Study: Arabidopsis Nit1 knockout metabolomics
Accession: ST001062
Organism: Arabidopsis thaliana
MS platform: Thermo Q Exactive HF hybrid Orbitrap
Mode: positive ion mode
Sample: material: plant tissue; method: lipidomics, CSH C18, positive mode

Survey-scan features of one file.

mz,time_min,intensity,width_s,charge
149.0234,0.07,2.5e6,2,-
149.0235,0.14,2.6e6,2,-
149.0235,0.17,2.5e6,2,-
214.0802,0.23,7.8e5,12,-
149.0235,0.25,2.7e6,9,-
202.1260,0.37,4.1e6,2,-
141.0005,0.37,3.0e6,3,-
380.0804,0.37,9.1e5,2,-
210.0619,0.37,5.7e5,2,-
160.0756,0.38,4.7e6,1,-
741.2242,0.38,3.8e6,1,1
400.1457,0.38,2.8e6,2,-
149.0234,0.38,2.8e6,4,1
207.0589,0.38,2.2e6,2,-
365.1056,0.38,1.9e6,1,-
496.1052,0.38,1.8e6,1,-
236.1677,0.38,1.8e6,2,-
127.0390,0.38,7.5e5,1,-
286.0921,0.38,7.0e5,1,-
358.1129,0.39,4.6e6,1,-
332.1342,0.39,4.5e6,1,-
180.0867,0.39,4.4e6,1,-
625.1767,0.39,4.0e6,1,1
429.0765,0.39,3.8e6,1,-
433.1130,0.39,3.7e6,1,1
194.0849,0.39,3.5e6,2,-
198.0971,0.39,3.1e6,2,-
299.1161,0.39,2.5e6,1,-
236.1138,0.39,1.9e6,1,-
337.0893,0.39,1.9e6,1,-
158.0813,0.39,1.7e6,1,-
398.1671,0.39,1.6e6,1,-
373.1285,0.39,1.5e6,1,-
137.0631,0.39,1.4e6,1,-
145.0496,0.39,1.3e6,2,-
180.0689,0.39,1.2e6,2,-
250.0148,0.39,1.2e6,1,-
287.0552,0.39,1.1e6,1,-
570.2181,0.39,1.1e6,2,-
413.1025,0.39,1.0e6,1,-
124.0394,0.39,9.2e5,1,-
268.1039,0.39,8.6e5,2,-
162.0762,0.39,7.6e5,3,-
452.1174,0.39,6.6e5,1,-
152.0567,0.39,6.1e5,2,-
138.0551,0.39,6.1e5,2,-
175.0392,0.39,5.5e5,1,-
379.0429,0.39,4.9e6,2,-
203.0527,0.39,4.2e6,1,-
360.1655,0.39,4.1e6,2,1
409.1108,0.39,3.8e6,2,1
617.1264,0.39,3.7e6,2,1
303.0843,0.39,3.4e6,2,-
591.1483,0.39,3.3e6,1,-
136.0792,0.39,3.2e6,2,-
146.0925,0.39,2.3e6,2,-
321.0951,0.39,2.2e6,1,-
808.3032,0.39,2.2e6,2,1
307.0792,0.39,2.0e6,1,-
319.0793,0.39,2.0e6,1,-
649.1173,0.39,1.9e6,2,-
813.2580,0.39,1.8e6,1,-
390.1758,0.39,1.7e6,3,-
535.1812,0.39,1.7e6,2,-
437.0782,0.39,1.6e6,2,-
249.0374,0.39,1.6e6,1,-
136.0619,0.39,1.5e6,1,-
282.1548,0.39,1.4e6,2,-
540.2448,0.39,1.3e6,3,-
163.0754,0.39,1.1e6,2,-
263.0167,0.39,1.0e6,1,-
193.1259,0.39,9.8e5,1,-
193.0862,0.39,9.1e5,3,-
146.0602,0.39,9.0e5,1,-
538.2289,0.39,8.9e5,5,-
487.1929,0.39,8.0e5,2,-
169.0585,0.39,7.8e5,2,-
779.1804,0.39,7.7e5,2,-
331.0793,0.39,7.3e5,2,-
517.0353,0.39,7.1e5,2,-
436.1229,0.39,6.0e5,1,-
339.0847,0.39,5.7e5,3,-
355.1790,0.39,5.5e5,1,-
387.1289,0.39,5.3e5,1,-
277.0687,0.40,5.0e6,2,1
143.0817,0.40,4.5e6,2,-
341.8180,0.40,4.0e6,1,-
441.1371,0.40,3.5e6,1,-
291.0843,0.40,2.6e6,3,-
372.9274,0.40,2.6e6,2,-
150.0066,0.40,2.5e6,1,-
254.1614,0.40,2.4e6,2,-
192.1419,0.40,2.3e6,2,-
393.1347,0.40,2.2e6,3,-
362.0640,0.40,2.0e6,2,-
442.7697,0.40,1.7e6,1,-
256.0019,0.40,1.7e6,1,-
338.0640,0.40,1.7e6,1,-
261.1560,0.40,1.6e6,2,-
242.8646,0.40,1.5e6,1,-
